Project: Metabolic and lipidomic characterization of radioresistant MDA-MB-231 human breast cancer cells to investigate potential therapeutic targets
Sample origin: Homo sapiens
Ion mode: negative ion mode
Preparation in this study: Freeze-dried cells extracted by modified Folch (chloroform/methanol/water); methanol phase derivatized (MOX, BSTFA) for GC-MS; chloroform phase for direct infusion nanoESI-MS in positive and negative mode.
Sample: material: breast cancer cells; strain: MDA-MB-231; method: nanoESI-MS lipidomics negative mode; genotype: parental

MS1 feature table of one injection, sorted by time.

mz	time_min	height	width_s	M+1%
552.2	0.39	3.4e3	7	-
719.6	0.39	3.2e3	5	-
693.6	0.39	2.5e3	2	-
607.0	0.40	4.7e3	18	-
595.6	0.40	4.0e3	2	-
534.5	0.40	3.9e3	1	-
835.0	0.40	3.7e3	3	-
598.1	0.40	2.9e3	6	-
619.2	0.40	2.4e3	4	-
511.1	0.40	4.9e3	6	-
757.8	0.40	4.4e3	2	-
556.3	0.40	3.2e3	4	-
549.1	0.40	2.9e3	7	-
807.4	0.40	6.2e3	8	-
596.1	0.40	5.8e3	2	-
593.6	0.40	4.6e3	2	-
600.1	0.40	3.2e3	6	-
836.4	0.40	3.0e3	1	-
805.4	0.40	2.9e3	7	-
1067.9	0.40	2.9e3	2	-
883.5	0.40	2.7e3	2	-
766.6	0.40	2.6e3	7	-
634.7	0.40	2.6e3	27	-
507.1	0.40	2.5e3	5	-
1086.9	0.40	2.5e3	10	-
1090.1	0.40	2.4e3	3	-
484.3	0.40	2.4e3	4	-
632.2	0.40	2.3e3	1	-
566.4	0.40	6.5e3	1	-
568.1	0.40	6.4e3	6	-
583.1	0.40	6.1e3	9	-
577.9	0.40	4.7e3	4	-
836.5	0.40	4.3e3	6	-
784.0	0.40	4.3e3	2	-
809.7	0.40	3.7e3	22	-
790.1	0.40	3.2e3	7	-
1067.7	0.40	2.6e3	4	-
1070.1	0.40	2.5e3	9	-
595.2	0.41	5.7e3	4	-
863.8	0.41	5.6e3	1	-
